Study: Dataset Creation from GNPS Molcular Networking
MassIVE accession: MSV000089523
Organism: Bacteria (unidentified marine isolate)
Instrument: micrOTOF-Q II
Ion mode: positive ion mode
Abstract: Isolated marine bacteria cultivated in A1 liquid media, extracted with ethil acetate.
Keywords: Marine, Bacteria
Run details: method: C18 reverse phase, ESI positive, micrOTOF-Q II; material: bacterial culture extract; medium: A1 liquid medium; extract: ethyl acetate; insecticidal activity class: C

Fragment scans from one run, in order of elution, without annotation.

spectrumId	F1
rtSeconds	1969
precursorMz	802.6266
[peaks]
802.618: 1.000
599.861: 0.043
560.365: 0.051
382.272: 0.057
380.283: 0.070
357.769: 0.043
306.732: 0.041
299.727: 0.049
292.716: 0.048
292.231: 0.043
291.724: 0.052
265.160: 0.065
118.090: 0.049
117.084: 0.070

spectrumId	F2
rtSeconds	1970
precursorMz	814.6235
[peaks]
814.624: 1.000
800.603: 0.024
799.605: 0.102
798.598: 0.274
797.596: 0.181
547.337: 0.028
441.262: 0.022
384.359: 0.021
383.343: 0.041
339.332: 0.052
133.084: 0.040
109.101: 0.045
97.098: 0.023
95.084: 0.027

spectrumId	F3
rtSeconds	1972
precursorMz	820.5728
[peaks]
820.579: 1.000
786.655: 0.056
635.403: 0.081
567.879: 0.063
527.389: 0.065
371.246: 0.063
368.267: 0.069
349.785: 0.069
341.201: 0.072
321.252: 0.061
320.173: 0.096
130.161: 0.070
117.089: 0.074
115.075: 0.078

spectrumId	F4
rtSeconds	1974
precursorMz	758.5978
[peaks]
758.596: 1.000
407.286: 0.018
397.240: 0.019
352.275: 0.014
335.767: 0.023
313.272: 0.018
311.291: 0.020
306.728: 0.036
302.263: 0.022
301.273: 0.041
287.204: 0.015
277.723: 0.029
267.132: 0.014
117.083: 0.028

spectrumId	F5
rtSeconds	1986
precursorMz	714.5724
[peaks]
714.572: 1.000
697.510: 0.005
509.415: 0.005
491.383: 0.014
452.363: 0.006
451.354: 0.020
433.353: 0.006
345.294: 0.017
325.216: 0.006
323.213: 0.008
301.274: 0.061
131.115: 0.005
117.091: 0.005

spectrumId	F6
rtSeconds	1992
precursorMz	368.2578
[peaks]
368.260: 1.000
366.186: 0.007
352.260: 0.006
337.085: 0.007
128.036: 0.009
127.052: 0.008
126.035: 0.251
101.060: 0.007
99.021: 0.044
97.005: 0.007

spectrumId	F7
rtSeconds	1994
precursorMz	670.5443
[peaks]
670.548: 1.000
668.571: 0.011
653.498: 0.016
621.421: 0.013
619.417: 0.022
505.401: 0.012
474.254: 0.011
460.279: 0.011
447.370: 0.033
408.344: 0.016
407.352: 0.014
302.283: 0.029
301.274: 0.199
117.093: 0.013

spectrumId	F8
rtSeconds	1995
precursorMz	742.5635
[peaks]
742.566: 0.687
740.553: 0.074
739.575: 0.074
727.567: 0.148
726.547: 0.091
725.529: 0.280
547.328: 0.048
503.298: 0.045
389.280: 0.052
331.224: 0.062
312.296: 0.205
311.296: 1.000
309.273: 0.178
117.084: 0.051

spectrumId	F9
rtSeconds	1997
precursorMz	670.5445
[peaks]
670.545: 1.000
653.512: 0.017
563.453: 0.008
545.346: 0.007
505.404: 0.008
465.369: 0.012
447.362: 0.029
407.336: 0.040
389.303: 0.012
345.292: 0.014
302.275: 0.033
301.274: 0.106
279.174: 0.016
117.083: 0.012

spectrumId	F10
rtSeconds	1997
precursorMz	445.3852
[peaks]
443.358: 1.000
442.366: 0.489
430.323: 0.292
429.374: 0.161
400.492: 0.219
400.383: 0.219
383.331: 0.219
344.240: 0.255
334.093: 0.277
297.172: 0.234
130.173: 0.263
113.093: 0.277
111.037: 0.372
95.087: 0.248

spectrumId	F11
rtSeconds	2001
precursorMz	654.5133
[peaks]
654.512: 0.247
652.482: 0.022
640.492: 0.027
639.495: 0.089
638.483: 0.080
637.488: 0.206
392.291: 0.026
355.281: 0.023
313.304: 0.029
312.294: 0.229
311.293: 1.000
309.274: 0.096
109.102: 0.026
91.048: 0.027

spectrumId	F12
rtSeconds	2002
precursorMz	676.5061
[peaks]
676.503: 1.000
674.968: 0.016
674.806: 0.016
674.637: 0.016
673.563: 0.032
671.562: 0.018
662.061: 0.016
619.386: 0.015
445.367: 0.015
303.170: 0.018
287.219: 0.015
271.128: 0.016
131.147: 0.015
126.135: 0.016

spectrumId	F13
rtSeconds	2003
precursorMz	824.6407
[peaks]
775.815: 0.357
663.444: 0.217
522.428: 0.242
501.380: 0.312
399.257: 0.350
397.317: 0.338
385.174: 0.236
384.409: 0.350
328.260: 0.287
325.273: 0.223
321.253: 0.376
266.188: 0.236
256.244: 0.452
255.229: 1.000

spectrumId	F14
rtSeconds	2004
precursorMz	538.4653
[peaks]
536.605: 0.707
536.487: 0.345
523.400: 0.267
521.448: 0.581
330.338: 0.283
329.305: 1.000
295.114: 0.257
271.275: 0.366
197.233: 0.241
125.091: 0.241
115.069: 0.225
99.079: 0.251
95.045: 0.304
89.053: 0.225

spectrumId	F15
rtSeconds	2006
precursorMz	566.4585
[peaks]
564.631: 0.224
551.445: 0.073
550.445: 0.026
549.433: 0.031
327.195: 0.061
316.303: 0.026
313.304: 0.041
312.303: 0.194
311.297: 1.000
309.288: 0.036
282.288: 0.021

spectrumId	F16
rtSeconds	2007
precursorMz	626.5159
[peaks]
626.520: 1.000
624.510: 0.022
623.543: 0.028
560.352: 0.022
439.336: 0.033
421.348: 0.107
415.243: 0.028
363.296: 0.058
345.295: 0.061
315.290: 0.025
302.285: 0.029
301.270: 0.080
257.247: 0.042
131.101: 0.028

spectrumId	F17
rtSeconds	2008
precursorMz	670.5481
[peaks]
670.542: 1.000
667.607: 0.013
563.374: 0.009
505.333: 0.023
459.284: 0.009
448.369: 0.009
447.358: 0.042
408.350: 0.018
407.338: 0.026
389.319: 0.023
302.274: 0.028
301.275: 0.126
283.260: 0.017
111.117: 0.010

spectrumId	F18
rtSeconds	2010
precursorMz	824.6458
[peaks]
824.644: 1.000
808.591: 0.065
761.916: 0.069
555.353: 0.077
394.414: 0.087
387.316: 0.065
360.439: 0.071
349.876: 0.077
316.784: 0.094
298.204: 0.072
283.262: 0.131
255.237: 0.279
133.079: 0.065
95.079: 0.104

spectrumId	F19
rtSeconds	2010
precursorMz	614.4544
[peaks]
612.536: 0.311
612.343: 0.360
596.476: 0.507
595.455: 0.520
416.255: 0.498
415.254: 1.000
411.349: 0.267
401.199: 0.400
371.230: 0.333
313.306: 0.320
311.286: 0.498
163.066: 0.267
102.123: 0.356
91.048: 0.325

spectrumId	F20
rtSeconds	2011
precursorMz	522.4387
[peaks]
508.434: 0.038
507.422: 0.047
378.317: 0.024
327.188: 0.051
313.289: 0.033
312.303: 0.163
311.293: 1.000
309.285: 0.028
298.342: 0.028
109.090: 0.046

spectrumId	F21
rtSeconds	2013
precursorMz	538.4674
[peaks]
538.473: 0.318
536.612: 0.841
522.436: 0.219
521.450: 0.682
387.346: 0.162
330.314: 0.219
329.305: 1.000
314.310: 0.235
313.317: 0.629
283.275: 0.172
271.265: 0.404
114.138: 0.159
113.126: 0.172
94.074: 0.199

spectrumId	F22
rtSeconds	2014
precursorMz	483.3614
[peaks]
483.362: 1.000
481.354: 0.257
480.463: 0.053
465.364: 0.032
464.801: 0.031
383.254: 0.037
374.325: 0.034
316.311: 0.031
315.286: 0.032
313.310: 0.030
283.167: 0.143
269.281: 0.053
257.237: 0.046
256.066: 0.032

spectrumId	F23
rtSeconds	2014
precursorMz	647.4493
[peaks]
647.446: 1.000
645.485: 0.141
644.404: 0.053
638.419: 0.039
621.440: 0.036
460.247: 0.034
459.268: 0.039
429.253: 0.034
319.158: 0.035
307.257: 0.051
269.707: 0.035
117.096: 0.037
109.101: 0.046
94.070: 0.039

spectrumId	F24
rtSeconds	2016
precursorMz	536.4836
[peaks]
521.438: 0.380
463.391: 0.132
463.110: 0.107
431.256: 0.130
387.324: 0.234
369.689: 0.146
330.310: 0.328
329.312: 0.490
313.307: 1.000
287.274: 0.121
283.258: 0.124
139.152: 0.116
135.117: 0.149
111.111: 0.113

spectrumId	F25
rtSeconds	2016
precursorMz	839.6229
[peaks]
795.539: 0.355
737.525: 0.321
679.460: 0.521
621.412: 0.872
564.369: 0.372
563.390: 0.709
505.338: 0.312
503.315: 0.308
447.292: 1.000
390.251: 0.308
389.246: 0.397
367.265: 0.333
302.218: 0.325
274.194: 0.295

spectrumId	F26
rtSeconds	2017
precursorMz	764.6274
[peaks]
764.623: 1.000
762.570: 0.073
688.008: 0.055
539.340: 0.050
529.361: 0.059
463.285: 0.053
373.272: 0.065
323.195: 0.050
309.705: 0.050
294.208: 0.053
284.275: 0.088
283.260: 0.645
255.237: 0.073
102.122: 0.149

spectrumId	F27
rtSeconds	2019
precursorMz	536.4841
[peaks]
534.462: 0.270
521.458: 0.479
500.412: 0.195
371.357: 0.281
354.307: 0.161
331.324: 0.206
330.355: 0.206
329.304: 1.000
314.309: 0.285
309.233: 0.161
284.261: 0.191
280.245: 0.157
158.120: 0.157
115.056: 0.187

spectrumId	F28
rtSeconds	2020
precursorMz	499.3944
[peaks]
499.398: 1.000
497.408: 0.212
479.270: 0.030
460.120: 0.026
453.337: 0.025
452.485: 0.026
417.169: 0.027
365.164: 0.037
364.320: 0.025
320.223: 0.025
316.311: 0.066
130.072: 0.031
116.059: 0.030
102.124: 0.036

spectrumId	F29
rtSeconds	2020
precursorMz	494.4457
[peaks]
492.425: 0.279
480.394: 0.227
479.435: 0.262
478.460: 0.215
408.254: 0.250
353.299: 0.267
343.312: 1.000
285.277: 0.663
283.169: 0.401
266.253: 0.285
167.828: 0.401
113.010: 0.227
101.055: 0.302
92.056: 0.233

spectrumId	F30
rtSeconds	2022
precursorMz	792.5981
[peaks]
792.591: 0.135
659.389: 0.079
529.029: 0.058
474.354: 0.048
439.186: 0.055
434.789: 0.045
397.315: 0.043
332.209: 0.042
330.115: 0.057
310.244: 0.057
131.162: 0.158
130.156: 1.000
117.092: 0.043
101.076: 0.056

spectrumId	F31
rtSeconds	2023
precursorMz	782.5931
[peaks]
767.562: 0.229
766.564: 0.330
765.572: 0.333
748.537: 0.179
747.550: 0.464
730.558: 0.222
729.540: 0.229
374.283: 0.127
373.263: 0.415
358.280: 0.396
357.280: 1.000
356.263: 0.163
355.260: 0.565
319.244: 0.150

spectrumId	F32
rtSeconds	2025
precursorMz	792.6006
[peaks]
664.459: 0.050
663.461: 0.024
298.294: 0.022
290.199: 0.021
132.155: 0.021
131.161: 0.138
130.158: 1.000
101.071: 0.025

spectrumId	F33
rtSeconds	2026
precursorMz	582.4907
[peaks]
582.492: 1.000
579.661: 0.032
418.371: 0.024
417.350: 0.027
377.316: 0.023
371.235: 0.022
360.333: 0.039
359.311: 0.088
319.282: 0.063
302.275: 0.087
301.272: 0.468
133.085: 0.035
111.114: 0.023
97.101: 0.023

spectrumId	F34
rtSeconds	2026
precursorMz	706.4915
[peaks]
706.493: 0.043
665.456: 0.104
664.454: 0.510
663.451: 1.000
608.386: 0.068
607.395: 0.118
551.325: 0.053
496.269: 0.090
495.266: 0.302
440.205: 0.142
439.200: 0.502
384.148: 0.042
383.141: 0.267
327.072: 0.109

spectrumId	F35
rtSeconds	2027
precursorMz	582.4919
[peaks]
582.494: 1.000
565.465: 0.017
418.358: 0.020
417.351: 0.038
378.332: 0.021
377.343: 0.024
360.324: 0.021
359.310: 0.111
319.292: 0.032
302.278: 0.097
301.275: 0.578
117.088: 0.036
111.116: 0.018
97.096: 0.019

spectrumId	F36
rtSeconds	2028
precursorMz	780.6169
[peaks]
780.616: 1.000
729.521: 0.027
516.321: 0.034
496.259: 0.046
389.283: 0.024
387.302: 0.027
357.281: 0.059
343.268: 0.026
342.764: 0.024
315.352: 0.025
276.732: 0.026
256.226: 0.056
255.234: 0.251
117.096: 0.044

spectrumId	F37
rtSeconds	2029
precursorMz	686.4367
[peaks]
686.432: 1.000
684.568: 0.080
666.545: 0.032
666.430: 0.074
601.283: 0.041
542.387: 0.031
503.307: 0.049
442.200: 0.038
440.207: 0.032
429.066: 0.037
375.211: 0.032
329.299: 0.065
309.219: 0.059
298.740: 0.033

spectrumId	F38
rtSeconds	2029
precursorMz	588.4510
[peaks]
588.450: 1.000
586.511: 0.020
584.076: 0.017
309.308: 0.015
307.291: 0.015

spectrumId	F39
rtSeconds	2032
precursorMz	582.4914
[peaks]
582.492: 1.000
417.348: 0.035
360.315: 0.035
359.315: 0.151
319.280: 0.029
303.271: 0.016
302.272: 0.142
301.272: 0.735
111.117: 0.020

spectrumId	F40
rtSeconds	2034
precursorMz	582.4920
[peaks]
582.492: 1.000
417.360: 0.018
360.320: 0.024
359.317: 0.122
319.283: 0.016
302.276: 0.115
301.273: 0.629

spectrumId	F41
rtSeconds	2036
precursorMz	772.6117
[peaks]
772.613: 1.000
690.440: 0.041
648.424: 0.046
552.343: 0.055
496.277: 0.063
451.339: 0.098
391.218: 0.060
379.266: 0.063
325.204: 0.040
303.285: 0.066
301.262: 0.066
277.706: 0.098
257.248: 0.091
78.913: 0.043

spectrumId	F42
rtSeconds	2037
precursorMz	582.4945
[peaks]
582.489: 1.000
418.357: 0.013
360.316: 0.029
359.314: 0.137
319.289: 0.021
315.275: 0.013
302.279: 0.088
301.272: 0.630
257.253: 0.013
213.215: 0.014
133.095: 0.020
111.116: 0.020
97.097: 0.016

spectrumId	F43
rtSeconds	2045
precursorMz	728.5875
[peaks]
728.581: 0.492
726.472: 0.054
711.576: 0.031
688.442: 0.047
687.433: 0.136
686.647: 0.029
686.436: 0.558
685.648: 0.025
685.432: 1.000
301.269: 0.022

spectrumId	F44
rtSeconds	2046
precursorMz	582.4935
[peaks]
582.493: 1.000
565.457: 0.016
476.391: 0.018
475.392: 0.015
435.362: 0.022
330.307: 0.056
329.304: 0.185
302.281: 0.016
301.277: 0.064
286.289: 0.022
285.280: 0.114
279.181: 0.032
117.086: 0.014
111.114: 0.016

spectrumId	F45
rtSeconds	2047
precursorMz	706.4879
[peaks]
665.455: 0.101
664.452: 0.450
663.451: 1.000
608.391: 0.063
607.385: 0.168
552.329: 0.029
551.321: 0.039
496.262: 0.113
495.263: 0.340
440.203: 0.087
439.200: 0.401
384.138: 0.072
383.141: 0.257
327.076: 0.110

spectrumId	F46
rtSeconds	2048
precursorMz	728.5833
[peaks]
728.586: 0.961
726.467: 0.077
687.441: 0.116
686.434: 0.571
685.436: 1.000
447.362: 0.037
301.271: 0.081

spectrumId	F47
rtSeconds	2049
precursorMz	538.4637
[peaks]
538.461: 1.000
536.631: 0.045
375.312: 0.034
373.324: 0.088
356.102: 0.037
317.274: 0.034
316.296: 0.117
315.292: 0.638
310.310: 0.041
257.229: 0.041
199.129: 0.039
131.108: 0.047
126.038: 0.061
99.024: 0.045

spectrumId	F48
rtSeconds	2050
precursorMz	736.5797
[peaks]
736.584: 1.000
734.543: 0.487
733.544: 0.282
664.452: 0.091
663.447: 0.135
623.377: 0.033
551.321: 0.040
496.264: 0.031
495.255: 0.106
439.203: 0.129
384.129: 0.051
291.727: 0.029
255.237: 0.179
109.098: 0.027

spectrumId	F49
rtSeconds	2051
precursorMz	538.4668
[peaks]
538.465: 1.000
521.429: 0.035
374.331: 0.029
373.334: 0.137
333.288: 0.046
316.291: 0.170
315.290: 0.951
283.280: 0.025
257.256: 0.028
131.111: 0.063
125.125: 0.027
117.094: 0.024
97.091: 0.020
89.053: 0.028

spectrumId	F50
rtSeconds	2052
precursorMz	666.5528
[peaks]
664.448: 0.841
663.454: 0.788
609.403: 0.262
608.392: 0.979
607.390: 0.914
552.327: 0.347
495.262: 0.420
440.203: 0.483
439.198: 1.000
384.139: 0.542
383.128: 0.488
327.080: 0.604
289.238: 0.294
145.121: 0.564

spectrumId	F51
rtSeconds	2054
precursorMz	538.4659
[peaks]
538.468: 1.000
521.450: 0.022
431.383: 0.032
374.346: 0.030
373.329: 0.131
333.292: 0.030
316.292: 0.206
315.289: 0.928
285.277: 0.029
275.253: 0.030
257.246: 0.078
131.104: 0.079
97.098: 0.023

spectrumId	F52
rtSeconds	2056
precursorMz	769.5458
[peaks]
769.555: 0.726
767.560: 0.270
761.547: 0.718
461.266: 0.301
378.305: 0.475
357.277: 0.262
355.786: 0.684
341.341: 1.000
334.289: 0.305
295.691: 0.293
133.087: 0.448
117.086: 0.347
103.125: 0.494
102.124: 0.591

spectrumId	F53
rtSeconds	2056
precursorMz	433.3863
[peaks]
431.374: 0.920
430.717: 0.300
415.272: 0.580
379.311: 0.640
349.169: 0.820
328.242: 0.780
319.316: 0.380
299.300: 0.880
297.233: 0.480
292.200: 0.580
274.246: 0.540
137.067: 0.460
110.055: 0.900
95.085: 1.000

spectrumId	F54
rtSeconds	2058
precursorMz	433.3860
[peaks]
431.422: 1.000
408.381: 0.645
388.365: 0.395
388.141: 0.395
358.837: 0.171
349.297: 0.342
320.935: 0.066
294.132: 0.671
291.283: 0.171
207.087: 0.790
156.989: 0.263
120.059: 0.276
110.054: 0.303

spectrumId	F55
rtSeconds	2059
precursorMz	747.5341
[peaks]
747.532: 0.806
745.582: 1.000
744.571: 0.606
741.577: 0.299
739.522: 0.358
739.005: 0.363
663.451: 0.322
415.265: 0.261
407.291: 0.258
385.362: 0.591
353.213: 0.338
341.335: 0.568
297.314: 0.317
133.093: 0.263

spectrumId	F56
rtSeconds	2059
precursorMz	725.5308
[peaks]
723.526: 0.132
717.498: 0.181
717.002: 0.175
686.434: 0.441
685.435: 1.000
664.452: 0.243
663.449: 0.148
469.339: 0.296
439.198: 0.110
385.365: 0.122
355.796: 0.103
341.335: 0.251
301.272: 0.248
133.084: 0.182

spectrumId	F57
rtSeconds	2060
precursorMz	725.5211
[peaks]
717.510: 0.209
717.006: 0.165
686.440: 0.248
685.430: 1.000
664.452: 0.208
663.453: 0.193
469.334: 0.530
439.198: 0.188
385.372: 0.200
358.268: 0.232
353.230: 0.186
341.350: 0.216
301.273: 0.375
133.087: 0.162

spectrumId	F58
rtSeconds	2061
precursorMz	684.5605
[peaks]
684.556: 1.000
667.516: 0.048
666.454: 0.046
665.454: 0.133
664.449: 0.134
608.390: 0.060
497.279: 0.043
440.189: 0.048
384.133: 0.059
383.141: 0.044
363.325: 0.039
302.270: 0.039
301.278: 0.081
257.248: 0.046

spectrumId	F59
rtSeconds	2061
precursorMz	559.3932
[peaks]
559.396: 1.000
557.438: 0.045
556.449: 0.034
543.407: 0.012
473.273: 0.011
367.135: 0.015
317.186: 0.013
308.309: 0.012
300.229: 0.017
283.189: 0.012
282.277: 0.022
276.153: 0.019
121.063: 0.013
91.046: 0.016

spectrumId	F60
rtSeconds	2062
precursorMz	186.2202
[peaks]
186.221: 0.160
130.156: 0.619
128.958: 0.242
117.977: 0.490
116.966: 1.000

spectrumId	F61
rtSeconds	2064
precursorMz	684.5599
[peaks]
684.560: 1.000
682.486: 0.015
667.532: 0.028
666.497: 0.012
665.450: 0.011
664.455: 0.021
608.369: 0.019
404.338: 0.012
403.333: 0.015
363.305: 0.026
346.304: 0.012
345.300: 0.017
301.275: 0.042
292.716: 0.012

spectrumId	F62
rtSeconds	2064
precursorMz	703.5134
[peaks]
701.551: 0.334
695.505: 0.324
694.995: 0.338
664.456: 0.389
663.457: 1.000
495.263: 0.631
466.370: 0.308
447.357: 0.605
439.198: 0.388
421.336: 0.341
385.359: 0.337
341.338: 0.418
140.112: 0.297
133.083: 0.298

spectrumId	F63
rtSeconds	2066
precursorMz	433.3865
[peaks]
431.342: 0.612
408.032: 0.438
393.298: 0.575
363.331: 0.538
344.162: 0.363
300.294: 0.425
277.212: 0.325
266.203: 0.812
174.076: 0.513
141.129: 0.650
135.108: 0.562
122.965: 0.275
110.058: 1.000
91.056: 0.400

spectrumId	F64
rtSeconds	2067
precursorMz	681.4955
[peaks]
672.995: 0.336
665.456: 0.233
664.464: 0.398
663.454: 1.000
607.394: 0.317
495.256: 0.356
440.200: 0.272
439.199: 0.451
403.347: 0.243
385.370: 0.330
345.301: 0.225
341.346: 0.482
301.271: 0.281
133.087: 0.323

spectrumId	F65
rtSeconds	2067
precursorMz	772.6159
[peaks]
772.612: 1.000
755.620: 0.025
609.918: 0.025
547.677: 0.027
457.355: 0.070
361.226: 0.024
350.757: 0.019
329.310: 0.035
313.747: 0.027
305.749: 0.021
295.783: 0.024
133.080: 0.028
111.087: 0.020
95.087: 0.035

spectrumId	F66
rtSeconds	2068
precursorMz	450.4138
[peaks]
448.392: 0.112
434.392: 0.334
433.962: 0.073
433.386: 0.972
371.171: 0.205
301.302: 0.064
300.303: 0.165
299.295: 1.000
283.270: 0.065
269.264: 0.078
223.161: 0.064
117.090: 0.234
110.055: 0.077
97.108: 0.083

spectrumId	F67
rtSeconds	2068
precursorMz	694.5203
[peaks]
692.534: 0.465
691.530: 1.000
561.366: 0.474
505.340: 0.450
503.319: 0.653
465.348: 0.480
447.288: 0.599
309.278: 0.423
307.259: 0.508
307.154: 0.417
299.725: 0.362
291.229: 0.501
117.084: 0.356
115.074: 0.556

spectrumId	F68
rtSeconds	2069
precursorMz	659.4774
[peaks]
659.478: 1.000
657.499: 0.453
607.371: 0.288
441.265: 0.343
415.249: 0.320
397.239: 0.422
385.364: 0.494
353.229: 0.529
342.341: 0.497
341.336: 0.378
297.303: 0.270
265.176: 0.602
133.080: 0.390
117.095: 0.265

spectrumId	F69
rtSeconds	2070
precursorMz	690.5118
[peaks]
690.519: 1.000
688.845: 0.047
688.534: 0.029
687.538: 0.022
683.467: 0.021
473.850: 0.018
465.327: 0.019
413.369: 0.017
341.343: 0.024
324.222: 0.017
295.198: 0.029
255.234: 0.017
117.085: 0.045
102.121: 0.025

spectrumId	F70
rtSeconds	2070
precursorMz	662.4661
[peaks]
662.458: 0.346
659.960: 0.364
608.381: 0.290
607.393: 0.648
472.321: 0.325
441.266: 0.295
383.128: 0.687
380.281: 0.370
377.214: 0.367
341.340: 1.000
333.177: 0.352
314.243: 0.430
298.164: 0.302
276.152: 0.740

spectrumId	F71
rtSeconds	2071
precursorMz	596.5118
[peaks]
594.490: 0.430
583.446: 0.180
581.470: 0.188
579.495: 0.530
477.505: 0.137
445.374: 0.161
387.347: 0.239
353.208: 0.169
330.307: 0.355
329.305: 1.000
310.320: 0.148
291.248: 0.129
285.272: 0.379
283.166: 0.140

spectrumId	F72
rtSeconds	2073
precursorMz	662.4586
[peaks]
662.455: 0.882
657.387: 0.613
607.392: 1.000
386.381: 0.533
377.219: 0.623
362.222: 0.731
341.343: 0.717
333.187: 0.533
327.072: 0.736
314.240: 0.934
309.187: 0.731
276.150: 0.698
254.145: 0.773
133.084: 0.708

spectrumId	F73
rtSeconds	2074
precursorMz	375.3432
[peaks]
373.198: 1.000
325.039: 0.151
259.205: 0.294
252.958: 0.353
110.054: 0.361
105.068: 0.319

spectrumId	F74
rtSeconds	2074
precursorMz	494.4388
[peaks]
494.436: 0.513
478.410: 0.035
477.418: 0.064
405.351: 0.049
388.349: 0.053
387.338: 0.138
375.193: 0.047
347.309: 0.047
330.309: 0.138
329.303: 1.000
285.278: 0.220
117.085: 0.131
111.122: 0.068
97.093: 0.062

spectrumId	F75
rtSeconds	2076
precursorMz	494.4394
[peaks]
494.445: 0.640
477.401: 0.108
388.366: 0.043
387.349: 0.335
347.315: 0.043
343.304: 0.038
330.307: 0.265
329.305: 1.000
286.279: 0.059
285.275: 0.301
125.130: 0.045
117.088: 0.142
111.113: 0.103
97.099: 0.106

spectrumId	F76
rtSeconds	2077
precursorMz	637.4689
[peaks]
623.502: 0.214
508.448: 0.293
502.804: 0.200
429.366: 0.220
385.373: 0.449
353.221: 0.273
341.343: 1.000
333.186: 0.231
309.197: 0.548
297.322: 0.214
287.151: 0.203
133.085: 0.568
117.091: 0.258
89.050: 0.247

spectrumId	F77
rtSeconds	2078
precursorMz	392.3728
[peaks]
390.324: 0.348
376.343: 0.195
375.352: 0.585
373.185: 0.299
353.309: 0.177
351.397: 0.122
329.143: 0.146
327.060: 0.213
316.825: 0.110
286.290: 0.354
285.284: 1.000
285.127: 0.177
127.149: 0.256
117.094: 0.792

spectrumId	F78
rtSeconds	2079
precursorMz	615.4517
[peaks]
613.435: 0.461
609.399: 0.461
491.422: 0.482
485.341: 0.461
472.267: 0.502
415.256: 1.000
397.246: 0.549
385.364: 0.534
355.790: 0.477
341.341: 0.927
309.193: 0.523
276.157: 0.736
265.168: 0.834
133.091: 0.528

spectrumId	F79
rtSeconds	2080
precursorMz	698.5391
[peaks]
698.533: 1.000
696.526: 0.062
683.515: 0.055
682.540: 0.070
681.514: 0.139
679.475: 0.107
563.372: 0.060
505.326: 0.102
447.283: 0.086
389.249: 0.086
363.299: 0.076
309.270: 0.039
273.180: 0.069
103.044: 0.059

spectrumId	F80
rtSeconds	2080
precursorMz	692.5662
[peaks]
692.563: 1.000
690.528: 0.397
689.515: 0.511
675.538: 0.060
483.354: 0.047
464.335: 0.050
293.196: 0.054
291.207: 0.063
275.183: 0.044
274.183: 0.044
262.211: 0.076
256.235: 0.104
255.232: 0.441
117.087: 0.085

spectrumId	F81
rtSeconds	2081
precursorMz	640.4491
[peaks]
638.550: 0.131
624.508: 0.213
623.501: 0.173
453.347: 0.158
421.247: 0.165
377.207: 0.127
349.185: 0.151
342.342: 0.162
341.340: 0.218
314.247: 0.130
309.707: 0.125
302.277: 0.146
301.275: 1.000
133.083: 0.177

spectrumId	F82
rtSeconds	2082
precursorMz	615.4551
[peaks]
612.525: 0.417
606.927: 0.332
557.428: 0.559
513.367: 0.393
421.243: 0.482
415.269: 0.595
397.254: 0.680
385.362: 1.000
378.305: 0.397
341.335: 0.859
283.170: 0.413
276.165: 0.421
133.086: 0.652
111.119: 0.344

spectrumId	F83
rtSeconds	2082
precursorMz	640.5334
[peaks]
640.534: 1.000
638.557: 0.030
623.511: 0.063
385.367: 0.054
377.212: 0.031
369.235: 0.036
359.315: 0.073
353.205: 0.031
341.333: 0.027
319.287: 0.036
314.246: 0.031
302.279: 0.039
301.271: 0.247
117.091: 0.043

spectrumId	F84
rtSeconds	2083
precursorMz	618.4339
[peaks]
616.462: 1.000
615.438: 0.769
483.765: 0.508
472.274: 0.395
421.251: 0.454
420.245: 0.454
385.365: 0.761
347.160: 0.328
342.345: 0.458
341.337: 0.676
333.180: 0.340
297.319: 0.361
254.137: 0.374
133.080: 0.370

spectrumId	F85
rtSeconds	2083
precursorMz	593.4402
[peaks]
591.369: 0.455
421.245: 0.535
385.362: 1.000
353.218: 0.380
342.362: 0.449
341.344: 0.529
333.186: 0.759
327.324: 0.888
325.258: 0.315
309.188: 0.722
298.164: 0.358
133.081: 0.428
117.087: 0.524
103.058: 0.380

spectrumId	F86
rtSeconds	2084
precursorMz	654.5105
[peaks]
654.518: 1.000
652.515: 0.121
639.582: 0.138
638.489: 0.127
637.491: 0.570
635.459: 0.169
385.363: 0.168
385.228: 0.279
353.197: 0.121
327.315: 0.123
310.266: 0.209
309.268: 0.253
274.160: 0.125
103.043: 0.147

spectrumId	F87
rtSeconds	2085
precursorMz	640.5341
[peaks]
640.537: 1.000
623.506: 0.023
418.353: 0.019
417.353: 0.027
360.312: 0.018
359.322: 0.044
341.344: 0.031
319.280: 0.021
303.278: 0.014
302.276: 0.061
301.271: 0.313
133.088: 0.019
117.088: 0.016
111.110: 0.020

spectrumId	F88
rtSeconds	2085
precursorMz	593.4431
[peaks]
591.358: 0.503
579.492: 0.262
507.270: 0.299
503.327: 0.285
447.405: 0.376
385.372: 0.641
377.213: 0.305
353.222: 0.329
341.335: 1.000
310.310: 0.467
309.185: 0.419
297.310: 0.751
283.193: 0.315
133.090: 0.269

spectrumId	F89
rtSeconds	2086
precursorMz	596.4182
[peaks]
569.320: 0.765
486.349: 0.565
463.256: 0.682
385.355: 0.494
377.216: 0.806
358.268: 0.512
353.224: 0.629
333.183: 0.518
314.241: 1.000
310.296: 0.606
292.230: 0.712
254.121: 0.488
133.082: 0.971
97.094: 0.529

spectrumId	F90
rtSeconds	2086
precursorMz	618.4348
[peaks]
618.443: 0.994
615.450: 0.616
557.402: 0.377
485.270: 0.321
415.284: 0.321
400.820: 0.333
378.231: 0.409
371.190: 0.453
341.336: 1.000
336.748: 0.371
336.262: 0.321
314.238: 0.365
295.194: 0.327
278.725: 0.371

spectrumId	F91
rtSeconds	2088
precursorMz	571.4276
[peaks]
571.430: 0.918
569.420: 0.590
553.457: 0.481
551.397: 0.388
547.363: 0.366
441.274: 0.372
439.252: 0.372
421.240: 0.568
415.253: 0.415
377.215: 0.546
371.222: 0.650
341.336: 1.000
309.187: 0.399
133.082: 0.803
